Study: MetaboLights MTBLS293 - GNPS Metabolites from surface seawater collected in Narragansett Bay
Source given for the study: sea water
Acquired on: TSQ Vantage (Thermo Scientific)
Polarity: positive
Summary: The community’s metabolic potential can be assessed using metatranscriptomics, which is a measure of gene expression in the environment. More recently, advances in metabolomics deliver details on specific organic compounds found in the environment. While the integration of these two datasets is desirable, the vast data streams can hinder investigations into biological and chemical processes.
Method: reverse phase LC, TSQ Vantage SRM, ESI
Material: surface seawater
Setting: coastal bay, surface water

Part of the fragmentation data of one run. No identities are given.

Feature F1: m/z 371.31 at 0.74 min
111.0932 ... 5
128.9393 ... 19
146.9837 ... 51
240.9927 ... 22
258.9582 ... 100
325.2249 ... 10
329.2502 ... 5
329.9258 ... 8
343.0193 ... 5
353.3316 ... 6

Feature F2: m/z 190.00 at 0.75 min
134.0852 ... 13
144.0127 ... 18
144.8828 ... 15
148.1766 ... 10
148.9125 ... 100
158.0216 ... 14
168.1548 ... 12
171.1693 ... 15
172.1143 ... 49
172.9365 ... 89

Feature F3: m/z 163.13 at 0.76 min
72.9185 ... 19
88.9123 ... 44
90.9812 ... 82
106.9293 ... 100
116.9874 ... 33
119.9456 ... 8
121.9435 ... 78
139.9513 ... 14
145.0522 ... 44
145.8845 ... 8

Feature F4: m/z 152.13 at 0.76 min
95.9879 ... 37
107.8737 ... 36
109.9449 ... 20
110.8629 ... 56
111.9569 ... 18
123.8884 ... 23
125.0799 ... 15
130.9769 ... 13
133.9711 ... 53
135.0527 ... 100

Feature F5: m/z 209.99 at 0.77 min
150.1701 ... 8
168.9091 ... 100
179.1604 ... 10
182.2133 ... 10
186.7754 ... 10
189.8369 ... 14
191.2017 ... 23
192.1952 ... 32
193.0901 ... 44
194.1051 ... 28

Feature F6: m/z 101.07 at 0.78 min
55.9902 ... 9
57.9620 ... 8
73.9940 ... 49
82.9498 ... 100

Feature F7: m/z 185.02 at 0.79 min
108.9314 ... 6
123.0178 ... 9
139.0916 ... 6
140.9364 ... 41
142.8908 ... 11
143.8856 ... 100
149.0622 ... 18
158.0845 ... 6
167.0183 ... 69
168.1644 ... 12

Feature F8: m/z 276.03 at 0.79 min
156.9181 ... 28
158.9510 ... 10
169.1213 ... 4
215.0171 ... 26
230.0749 ... 42
231.1062 ... 18
234.8168 ... 100
240.2145 ... 4
258.2002 ... 53

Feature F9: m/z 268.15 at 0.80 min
155.0333 ... 11
169.9480 ... 30
186.1298 ... 18
222.9993 ... 100
225.8024 ... 7
226.9359 ... 44
249.7564 ... 13
250.2610 ... 35
250.9117 ... 25
252.1478 ... 15

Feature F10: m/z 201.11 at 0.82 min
110.9789 ... 10
128.8589 ... 68
148.8869 ... 6
155.0377 ... 17
156.1882 ... 13
158.9593 ... 16
159.8608 ... 68
165.0089 ... 14
173.1109 ... 5
182.9241 ... 100

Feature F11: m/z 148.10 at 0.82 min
88.8631 ... 8
102.0133 ... 6
106.9436 ... 6
120.1261 ... 12
121.1416 ... 16
126.9770 ... 20
129.9051 ... 100
139.0420 ... 10

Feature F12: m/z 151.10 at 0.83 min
88.8738 ... 100
107.1380 ... 16
109.0548 ... 4
109.8550 ... 54
111.0482 ... 5
123.0825 ... 11
129.8568 ... 61
133.0032 ... 47
133.9935 ... 7

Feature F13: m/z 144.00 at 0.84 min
58.9947 ... 15
84.9667 ... 12
88.0037 ... 26
97.9889 ... 26
98.9995 ... 16
100.0797 ... 16
100.9784 ... 15
124.9757 ... 13
125.9029 ... 100
127.0965 ... 58

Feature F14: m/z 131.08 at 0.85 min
73.9068 ... 8
84.8766 ... 65
86.0333 ... 9
86.8923 ... 15
87.9808 ... 6
89.8838 ... 83
100.9049 ... 19
109.8555 ... 22
112.9404 ... 60
113.8964 ... 100

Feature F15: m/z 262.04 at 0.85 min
130.9031 ... 17
191.0361 ... 28
206.0314 ... 19
219.0180 ... 15
220.1000 ... 54
220.9178 ... 100
229.9458 ... 13
243.9478 ... 37
245.0935 ... 32
247.0872 ... 17

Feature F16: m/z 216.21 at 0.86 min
102.0170 ... 12
156.1301 ... 9
159.8830 ... 16
169.9928 ... 16
171.1198 ... 61
173.9500 ... 21
174.9100 ... 100
179.9752 ... 11
198.0280 ... 19
199.0601 ... 71

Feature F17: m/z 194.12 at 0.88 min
135.0315 ... 19
152.9056 ... 100
165.9923 ... 14
177.0457 ... 5

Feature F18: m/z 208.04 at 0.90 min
151.9920 ... 11
161.9885 ... 12
163.1557 ... 16
163.9603 ... 10
166.9075 ... 100
179.9429 ... 18
184.9550 ... 26
189.9366 ... 46
190.8865 ... 13
196.0041 ... 12

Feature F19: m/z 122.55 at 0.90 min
78.9535 ... 37
80.9785 ... 20
85.9175 ... 19
94.8748 ... 4
102.0003 ... 51
104.0177 ... 100
105.0434 ... 86

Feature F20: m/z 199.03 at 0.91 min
68.9299 ... 44
80.9994 ... 41
82.9294 ... 92
92.9950 ... 34
96.9295 ... 100
99.8997 ... 35
107.0063 ... 44
110.9141 ... 42
121.0160 ... 43
157.8652 ... 93

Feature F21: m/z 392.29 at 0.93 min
148.9887 ... 100
149.8888 ... 36
166.9594 ... 21
167.8985 ... 13
260.8101 ... 10
278.9326 ... 19
279.9804 ... 28

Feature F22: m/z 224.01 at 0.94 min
165.0596 ... 27
176.8765 ... 95
178.0838 ... 64
180.0376 ... 6
182.9050 ... 100
195.0114 ... 5
205.1824 ... 7
206.1067 ... 20
207.0442 ... 11
208.0394 ... 6

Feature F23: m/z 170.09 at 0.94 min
108.9636 ... 24
111.0451 ... 30
124.0468 ... 27
124.9084 ... 18
126.1103 ... 19
127.8911 ... 18
128.9450 ... 36
141.9857 ... 37
151.9693 ... 100
153.0449 ... 21

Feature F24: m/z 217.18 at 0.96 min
73.0113 ... 21
111.0097 ... 20
155.1564 ... 76
156.9313 ... 21
158.1281 ... 15
171.2071 ... 17
172.9988 ... 68
174.9030 ... 26
175.9283 ... 29
198.9972 ... 100

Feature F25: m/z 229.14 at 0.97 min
128.9162 ... 22
141.0464 ... 6
146.9482 ... 34
186.9946 ... 8
187.8600 ... 12
193.1210 ... 15
200.9443 ... 4
210.9931 ... 100

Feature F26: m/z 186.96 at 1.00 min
87.9800 ... 13
114.8914 ... 34
124.8812 ... 33
142.9249 ... 31
145.8386 ... 100
155.0338 ... 8
168.9899 ... 42
170.1263 ... 4

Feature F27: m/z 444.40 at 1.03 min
185.1221 ... 11
263.0112 ... 25
285.2714 ... 16
357.4239 ... 29
384.9256 ... 29
397.8437 ... 24
400.7919 ... 27
402.7228 ... 32
408.2062 ... 14
427.3794 ... 100

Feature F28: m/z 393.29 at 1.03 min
149.0253 ... 100
150.0309 ... 80
150.8550 ... 54
169.0781 ... 21
249.0609 ... 20
279.9540 ... 18
281.2251 ... 80
351.6763 ... 22
374.9514 ... 28
393.2877 ... 29

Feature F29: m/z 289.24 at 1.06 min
144.9986 ... 10
176.0710 ... 7
194.9300 ... 7
199.8702 ... 9
231.0456 ... 23
239.0751 ... 9
243.0714 ... 18
247.8828 ... 100
253.0718 ... 7
270.8880 ... 18

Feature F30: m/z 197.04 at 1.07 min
150.9274 ... 100
153.0892 ... 7
154.9665 ... 6
155.8732 ... 11
176.9032 ... 7
178.9737 ... 31

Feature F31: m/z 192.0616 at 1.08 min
119.0440 ... 43
145.9485 ... 9
147.8867 ... 11
148.9942 ... 8
149.8120 ... 26
150.8323 ... 100
168.8080 ... 10
171.0098 ... 7
174.0609 ... 34
180.0674 ... 16

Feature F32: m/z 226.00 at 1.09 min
179.9183 ... 7
184.8964 ... 100
198.0275 ... 4
202.8156 ... 19
204.8106 ... 9
207.9686 ... 16
216.9202 ... 4
218.0370 ... 5

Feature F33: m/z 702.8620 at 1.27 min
362.6735 ... 5
430.8187 ... 48
566.6856 ... 100
634.6520 ... 36

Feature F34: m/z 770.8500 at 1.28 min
430.8342 ... 13
498.7061 ... 26
566.6649 ... 26
634.6811 ... 100
702.5363 ... 71

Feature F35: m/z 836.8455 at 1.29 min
430.8674 ... 8
566.6764 ... 27
634.6600 ... 19
702.5406 ... 100
770.5701 ... 41

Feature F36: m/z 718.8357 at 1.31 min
378.7747 ... 4
430.8078 ... 4
446.7306 ... 48
514.6661 ... 12
566.7596 ... 4
582.6552 ... 100
650.5607 ... 39

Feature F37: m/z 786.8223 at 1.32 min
378.6633 ... 7
446.7086 ... 12
514.6857 ... 37
566.6724 ... 7
582.6295 ... 33
634.5373 ... 7
650.0585 ... 6
650.6027 ... 100
702.5790 ... 14
718.5433 ... 81

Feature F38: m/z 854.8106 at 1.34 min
446.7025 ... 11
514.6624 ... 7
566.6174 ... 6
582.6220 ... 31
650.5958 ... 20
702.6061 ... 11
718.5762 ... 100
770.5396 ... 6
786.4467 ... 41

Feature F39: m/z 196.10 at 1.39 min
85.9750 ... 17
94.9963 ... 12
111.0691 ... 11
136.1621 ... 11
149.8732 ... 44
153.9046 ... 17
154.8749 ... 100
160.9734 ... 25
178.1070 ... 50
179.1248 ... 29

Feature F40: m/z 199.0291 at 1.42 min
68.9180 ... 4
80.9014 ... 5
83.0057 ... 7
96.9994 ... 9
107.0004 ... 5
110.9456 ... 5
157.9472 ... 100
181.1380 ... 5

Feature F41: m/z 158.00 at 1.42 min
106.8760 ... 28
116.8792 ... 100

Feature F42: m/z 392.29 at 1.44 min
149.0311 ... 100
149.9629 ... 43
166.9643 ... 18
167.8610 ... 13
266.1058 ... 6
278.8356 ... 30
279.9734 ... 19
325.0178 ... 10
350.9839 ... 7
374.3276 ... 7

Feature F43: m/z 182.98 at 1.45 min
141.8242 ... 100
165.0767 ... 11
174.2031 ... 12

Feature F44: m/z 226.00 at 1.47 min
100.1208 ... 8
166.0702 ... 4
184.9466 ... 17
198.1536 ... 6
207.9387 ... 100
209.0873 ... 11
214.1150 ... 4
216.7652 ... 11
225.9969 ... 21

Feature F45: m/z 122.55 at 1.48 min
80.9107 ... 100
81.9787 ... 9
94.9795 ... 35
104.9652 ... 5
110.0663 ... 9

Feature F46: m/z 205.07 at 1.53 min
121.0771 ... 5
144.8934 ... 15
147.9240 ... 6
158.9799 ... 10
166.0107 ... 8
172.9566 ... 5
177.1027 ... 10
186.9913 ... 100
187.9937 ... 17
196.0486 ... 11

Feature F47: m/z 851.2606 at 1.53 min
467.1480 ... 14
509.0563 ... 23
527.0623 ... 29
629.2167 ... 6
671.2270 ... 41
689.2943 ... 59
731.3997 ... 15
761.3017 ... 15
791.1720 ... 100
833.1599 ... 31

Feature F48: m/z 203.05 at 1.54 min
115.9660 ... 8
130.0764 ... 7
131.0591 ... 9
157.0656 ... 8
159.0277 ... 8
162.0364 ... 8
173.0862 ... 13
175.0598 ... 10
179.0918 ... 8
184.9825 ... 100

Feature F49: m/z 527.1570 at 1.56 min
203.1407 ... 5
347.1309 ... 27
348.1026 ... 5
365.0759 ... 30
437.1242 ... 100
438.1472 ... 9
467.2116 ... 6
509.0616 ... 87
510.0984 ... 12

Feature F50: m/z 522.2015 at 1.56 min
324.9088 ... 62
342.8629 ... 9
485.9579 ... 11
486.8159 ... 100
504.6551 ... 37

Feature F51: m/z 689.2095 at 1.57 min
365.2015 ... 7
437.2633 ... 5
509.1394 ... 20
527.1699 ... 24
569.1121 ... 26
599.2083 ... 43
600.0972 ... 7
629.2040 ... 100
630.2190 ... 12
671.2552 ... 21

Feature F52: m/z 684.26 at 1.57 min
325.1964 ... 100
340.9912 ... 24
486.7814 ... 70
491.2253 ... 25
514.1854 ... 24
536.2649 ... 17
637.9279 ... 43
648.7136 ... 41
665.8412 ... 62
666.6270 ... 71

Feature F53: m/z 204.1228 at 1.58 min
84.8775 ... 100
144.0582 ... 7
144.9408 ... 88

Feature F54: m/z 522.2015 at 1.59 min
325.0219 ... 29
326.0347 ... 50
343.9585 ... 5
486.5117 ... 11
487.6732 ... 100
504.5187 ... 12
505.4164 ... 23
506.0171 ... 12

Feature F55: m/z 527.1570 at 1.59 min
347.0477 ... 24
348.1470 ... 13
365.0948 ... 20
366.0789 ... 21
437.0618 ... 65
438.1765 ... 54
439.1712 ... 11
509.1106 ... 75
510.1139 ... 100
511.1592 ... 14

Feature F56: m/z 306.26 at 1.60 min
136.0051 ... 4
264.9298 ... 19
288.1527 ... 21
288.9257 ... 100
289.7113 ... 4
297.7214 ... 8

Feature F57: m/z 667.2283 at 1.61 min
288.8549 ... 59
324.6516 ... 36
380.3439 ... 46
406.3560 ... 58
414.7210 ... 49
422.9778 ... 39
562.4626 ... 55
613.9568 ... 89
632.3201 ... 39
648.4999 ... 100

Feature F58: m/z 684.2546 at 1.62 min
191.1306 ... 30
325.0130 ... 65
326.0651 ... 31
486.8982 ... 45
487.5111 ... 50
527.3068 ... 30
641.3944 ... 25
649.6290 ... 60
666.8159 ... 88
667.3968 ... 100

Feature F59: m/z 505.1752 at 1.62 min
258.1606 ... 11
311.1018 ... 17
353.7540 ... 20
415.1597 ... 32
447.2980 ... 17
459.2439 ... 11
470.0595 ... 11
473.1524 ... 22
486.1024 ... 26
486.9359 ... 100

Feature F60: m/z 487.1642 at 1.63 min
162.9625 ... 7
256.8573 ... 5
271.1057 ... 7
306.8792 ... 5
325.0598 ... 100
367.1552 ... 6
379.6537 ... 8
431.2560 ... 10
469.1231 ... 28
470.3914 ... 8

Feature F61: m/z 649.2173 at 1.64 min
286.1647 ... 12
301.3239 ... 15
325.1841 ... 100
395.0165 ... 12
396.2410 ... 14
486.8358 ... 66
566.2503 ... 11
577.3276 ... 14
603.0768 ... 17
631.3632 ... 9

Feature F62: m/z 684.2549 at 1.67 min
263.1223 ... 11
344.1508 ... 10
353.1504 ... 100
353.6651 ... 16
423.1111 ... 7
585.0189 ... 10
596.2743 ... 17
605.1207 ... 9
677.1979 ... 42
677.7603 ... 9

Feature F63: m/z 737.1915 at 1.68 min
517.2328 ... 5
528.8679 ... 26
547.1747 ... 5
570.9279 ... 5
673.3113 ... 12
684.1158 ... 7
690.4942 ... 26
691.0375 ... 100
718.6229 ... 12

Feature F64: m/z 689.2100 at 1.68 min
365.0763 ... 24
366.1049 ... 20
510.1656 ... 46
511.0930 ... 25
528.1778 ... 39
599.2949 ... 18
600.1943 ... 100
601.1904 ... 34
672.1392 ... 99
673.2003 ... 48

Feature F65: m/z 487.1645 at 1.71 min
147.8694 ... 11
276.1964 ... 13
284.0051 ... 12
324.3621 ... 10
325.1711 ... 51
326.0939 ... 100
336.2263 ... 19
375.0061 ... 20
451.3492 ... 16
470.1185 ... 55

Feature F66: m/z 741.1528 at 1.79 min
423.1752 ... 17
482.7707 ... 6
542.9542 ... 29
585.1096 ... 100
704.9431 ... 62

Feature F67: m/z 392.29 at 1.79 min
148.9936 ... 100
149.8691 ... 67
166.9958 ... 22
167.8615 ... 13
278.9400 ... 17
280.1174 ... 44

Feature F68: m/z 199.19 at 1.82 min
82.9121 ... 10
83.9099 ... 7
96.9087 ... 6
98.0310 ... 9
107.9527 ... 6
111.0283 ... 14
157.8832 ... 47
163.1263 ... 7
180.9872 ... 28
199.1896 ... 100

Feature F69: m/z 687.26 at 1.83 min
328.1079 ... 16
353.1390 ... 8
353.6628 ... 38
489.8677 ... 8
585.0895 ... 17
596.2464 ... 37
643.3666 ... 12
668.6176 ... 20
669.3757 ... 100
669.9619 ... 24

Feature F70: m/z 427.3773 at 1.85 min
140.9122 ... 6
147.0619 ... 8
268.8967 ... 100
279.1970 ... 5
286.9323 ... 60

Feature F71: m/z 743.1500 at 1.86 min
422.9326 ... 16
503.4936 ... 6
543.0885 ... 39
585.1685 ... 97
586.2576 ... 5
586.9038 ... 9
644.7742 ... 9
704.7408 ... 100
705.3945 ... 15
707.0240 ... 32

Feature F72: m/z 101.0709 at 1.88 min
58.0426 ... 12
58.9393 ... 51
60.0045 ... 100
71.9922 ... 4
73.8798 ... 10
83.0044 ... 79
84.0883 ... 32

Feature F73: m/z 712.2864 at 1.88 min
270.8333 ... 5
288.9581 ... 7
324.6802 ... 100
325.3417 ... 65
331.3959 ... 20
614.1516 ... 20
667.7865 ... 14
682.2369 ... 16
692.1229 ... 38

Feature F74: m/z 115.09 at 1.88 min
68.9060 ... 16
71.9828 ... 19
72.8941 ... 10
73.8989 ... 45
79.9367 ... 20
86.9832 ... 21
88.0810 ... 36
96.9451 ... 100
97.9166 ... 21

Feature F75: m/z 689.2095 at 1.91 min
347.1389 ... 5
365.2086 ... 37
509.1041 ... 70
527.1016 ... 29
569.1362 ... 7
599.1326 ... 88
600.1601 ... 6
671.2072 ... 100
672.2426 ... 15

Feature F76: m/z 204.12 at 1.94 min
84.8795 ... 100
144.0133 ... 9
144.8555 ... 85
162.9839 ... 5
186.0692 ... 17

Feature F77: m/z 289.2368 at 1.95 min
144.8984 ... 65
151.1131 ... 11
162.9773 ... 18
184.9647 ... 24
203.0336 ... 16
205.1252 ... 13
227.2598 ... 15
228.0819 ... 45
231.1148 ... 29
271.2615 ... 100

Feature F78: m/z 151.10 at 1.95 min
88.9202 ... 81
107.0301 ... 10
109.0671 ... 11
109.8735 ... 19
123.1197 ... 6
127.9133 ... 5
132.9780 ... 100

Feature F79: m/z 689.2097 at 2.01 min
365.0470 ... 31
509.2208 ... 31
527.2258 ... 10
528.2740 ... 8
569.2220 ... 6
599.1760 ... 60
600.1320 ... 21
671.2783 ... 100
672.1624 ... 27
673.3775 ... 6

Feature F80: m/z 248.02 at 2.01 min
84.9664 ... 4
147.0832 ... 4
171.0848 ... 5
172.8607 ... 5
188.2130 ... 7
206.8948 ... 7
229.0507 ... 17
229.9848 ... 44
230.7386 ... 100

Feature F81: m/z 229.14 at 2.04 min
128.9293 ... 15
146.9525 ... 39
151.0986 ... 4
193.1281 ... 11
210.9876 ... 100

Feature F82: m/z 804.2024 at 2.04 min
285.2012 ... 7
299.2478 ... 16
380.8937 ... 17
382.1601 ... 18
424.0963 ... 54
460.9731 ... 6
506.1124 ... 10
586.1478 ... 100
624.3654 ... 10
642.1533 ... 43

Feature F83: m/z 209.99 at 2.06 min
129.8958 ... 45
150.1082 ... 7
165.1558 ... 27
166.9982 ... 7
168.8625 ... 100
191.1288 ... 25
192.0910 ... 26
192.9940 ... 58
194.0261 ... 35
195.0916 ... 10

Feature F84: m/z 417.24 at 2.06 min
179.9167 ... 5
318.1373 ... 11
336.8366 ... 16
399.1659 ... 100

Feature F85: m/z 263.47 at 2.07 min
109.0469 ... 16
117.9561 ... 17
164.9282 ... 49
208.1926 ... 21
216.9314 ... 38
221.0967 ... 13
222.0475 ... 12
222.9383 ... 40
231.2279 ... 18
245.0357 ... 100

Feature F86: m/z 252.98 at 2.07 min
135.8426 ... 10
197.1381 ... 13
211.9956 ... 5
235.0593 ... 22
235.7460 ... 100

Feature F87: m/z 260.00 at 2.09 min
146.9085 ... 21
171.0652 ... 28
185.0592 ... 20
218.8103 ... 100
224.0778 ... 8
224.9255 ... 7
241.1889 ... 5
242.0139 ... 6
243.0014 ... 38

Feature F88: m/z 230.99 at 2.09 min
145.0241 ... 21
157.0620 ... 8
184.7933 ... 12
186.9253 ... 10
189.0744 ... 16
189.9722 ... 25
198.8455 ... 8
212.0596 ... 18
213.0205 ... 100
214.0911 ... 10

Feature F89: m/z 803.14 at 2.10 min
317.1437 ... 8
381.1765 ... 20
423.0748 ... 31
453.0890 ... 8
478.8753 ... 11
495.2213 ... 6
585.1702 ... 100
622.9999 ... 10
641.1973 ... 34
785.0527 ... 23

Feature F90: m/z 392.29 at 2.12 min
148.9300 ... 100
149.9362 ... 45
166.8570 ... 21
168.0088 ... 17
261.7125 ... 9
279.0104 ... 12
279.9932 ... 18

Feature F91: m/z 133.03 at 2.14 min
86.9228 ... 34
87.8688 ... 29
88.9756 ... 57
89.9483 ... 9
91.0064 ... 7
96.9759 ... 5
114.8887 ... 100
115.9016 ... 95

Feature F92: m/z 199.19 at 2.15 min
82.9099 ... 13
83.9843 ... 25
94.9694 ... 15
96.9363 ... 19
108.0155 ... 15
110.9211 ... 29
111.9463 ... 14
121.8797 ... 13
157.8965 ... 100
181.0894 ... 71

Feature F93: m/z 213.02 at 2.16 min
88.0900 ... 23
123.9764 ... 16
135.0307 ... 11
163.1214 ... 26
166.8519 ... 93
170.0054 ... 31
177.0199 ... 27
194.2336 ... 20
195.0250 ... 100
196.1626 ... 12

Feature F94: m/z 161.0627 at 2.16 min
73.0159 ... 8
88.9783 ... 13
90.8681 ... 24
106.8570 ... 47
116.9202 ... 34
120.0246 ... 10
120.8767 ... 100
134.9795 ... 9
138.9478 ... 7
144.9531 ... 27

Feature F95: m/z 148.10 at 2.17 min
73.0463 ... 6
85.8800 ... 4
102.1324 ... 53
105.0272 ... 12
106.0066 ... 14
120.0599 ... 8
120.9611 ... 6
130.0801 ... 100
130.9584 ... 33

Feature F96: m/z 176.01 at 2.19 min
72.0358 ... 10
88.9150 ... 7
100.0371 ... 15
108.0426 ... 8
129.9711 ... 23
134.0554 ... 27
134.8703 ... 42
148.0689 ... 13
157.9592 ... 100
159.0460 ... 47

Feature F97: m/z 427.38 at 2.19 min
128.9079 ... 31
140.9493 ... 7
268.9576 ... 100
287.0162 ... 62
298.0733 ... 5
367.9855 ... 4

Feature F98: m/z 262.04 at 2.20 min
165.1777 ... 23
178.9601 ... 20
205.7944 ... 39
219.0133 ... 48
220.0466 ... 30
220.9358 ... 100
225.8591 ... 20
243.9310 ... 52
245.1856 ... 30
247.0276 ... 28

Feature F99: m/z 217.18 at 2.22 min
72.9566 ... 13
126.9257 ... 14
144.9397 ... 12
155.0120 ... 86
171.2044 ... 23
173.1745 ... 65
175.8558 ... 54
185.1685 ... 23
189.1694 ... 12
198.9622 ... 100

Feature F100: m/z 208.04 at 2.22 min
143.9247 ... 14
149.0690 ... 18
152.0720 ... 27
163.1794 ... 21
165.9355 ... 11
166.9974 ... 62
180.0246 ... 20
185.0437 ... 70
190.0965 ... 100
191.2234 ... 14

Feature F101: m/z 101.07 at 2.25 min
72.0817 ... 12
72.8952 ... 22
74.0332 ... 19
82.9639 ... 100
83.9419 ... 26

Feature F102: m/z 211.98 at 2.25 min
118.8567 ... 17
149.9205 ... 13
154.8684 ... 10
167.1333 ... 13
169.9090 ... 62
170.8036 ... 100
193.0749 ... 30
194.1621 ... 45
195.0568 ... 17
199.8058 ... 14

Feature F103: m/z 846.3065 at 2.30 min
272.1496 ... 39
324.8508 ... 15
433.1599 ... 44
486.3527 ... 16
487.2366 ... 23
487.7689 ... 23
505.3496 ... 22
648.8008 ... 54
828.7849 ... 100
829.9810 ... 19

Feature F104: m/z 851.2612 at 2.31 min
365.0728 ... 6
509.1597 ... 13
527.1749 ... 41
671.2114 ... 53
689.1973 ... 26
761.2259 ... 100
791.1652 ... 5
833.2505 ... 59
851.2625 ... 56

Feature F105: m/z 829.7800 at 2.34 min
324.9795 ... 17
486.6657 ... 23
648.8399 ... 20
666.8544 ... 22
810.8235 ... 100
811.6505 ... 9

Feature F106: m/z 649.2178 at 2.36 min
270.8918 ... 13
324.9055 ... 100
335.2231 ... 7
397.1980 ... 17
486.2006 ... 11
486.7708 ... 34
498.0606 ... 9
508.4821 ... 26
535.7419 ... 12
559.3871 ... 15

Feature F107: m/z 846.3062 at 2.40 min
271.9645 ... 95
434.7833 ... 100
480.3906 ... 73
487.7241 ... 96
543.0316 ... 48
666.1816 ... 90
677.2520 ... 59
697.4919 ... 45
797.3409 ... 53
839.1599 ... 93

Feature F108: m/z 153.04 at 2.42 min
109.8425 ... 5
124.9700 ... 11
134.8547 ... 8
135.9123 ... 100

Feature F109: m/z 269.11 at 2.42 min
182.0314 ... 100
223.0807 ... 73
233.0003 ... 4
251.0214 ... 75

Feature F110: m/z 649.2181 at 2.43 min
344.2709 ... 66
408.4305 ... 34
446.0330 ... 33
479.2261 ... 64
527.0700 ... 48
552.1713 ... 47
561.3791 ... 69
585.6781 ... 59
605.9975 ... 41
632.0164 ... 100

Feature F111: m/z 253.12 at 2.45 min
119.9978 ... 100
135.8927 ... 4
182.0113 ... 68
197.1065 ... 10
207.0222 ... 13
211.9524 ... 4
235.0793 ... 65

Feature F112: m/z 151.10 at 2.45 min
62.8873 ... 6
86.9012 ... 7
95.0303 ... 8
107.0542 ... 23
109.0114 ... 8
109.9415 ... 51
122.9679 ... 12
124.0104 ... 8
132.9531 ... 100
139.0516 ... 5

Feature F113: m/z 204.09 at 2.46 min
84.9641 ... 49
143.9929 ... 57
145.0837 ... 86
158.0656 ... 36
162.1107 ... 35
163.0815 ... 77
174.8582 ... 24
185.9269 ... 100
187.0726 ... 51
189.2026 ... 29

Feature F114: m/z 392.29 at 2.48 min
148.9112 ... 100
149.8702 ... 51
166.9225 ... 25
168.0973 ... 13
278.9977 ... 9
280.0968 ... 19

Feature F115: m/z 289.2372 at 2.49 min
200.1480 ... 75
204.0828 ... 18
227.2296 ... 22
229.2228 ... 17
238.7414 ... 19
244.1937 ... 23
248.0435 ... 100
267.0854 ... 28
270.6978 ... 88
279.8110 ... 37

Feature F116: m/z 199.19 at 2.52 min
68.9231 ... 17
82.9055 ... 39
94.9980 ... 19
96.9712 ... 25
98.0223 ... 31
111.0034 ... 24
121.9368 ... 17
157.8801 ... 81
163.0744 ... 24
181.0300 ... 100

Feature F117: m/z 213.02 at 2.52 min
88.0035 ... 22
139.1556 ... 18
166.8299 ... 68
170.1326 ... 17
171.8432 ... 10
181.1445 ... 10
185.0230 ... 14
194.0117 ... 20
195.0730 ... 100
195.9705 ... 17

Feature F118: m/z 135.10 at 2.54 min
88.9237 ... 5
98.9327 ... 31
107.0724 ... 12
116.9572 ... 100
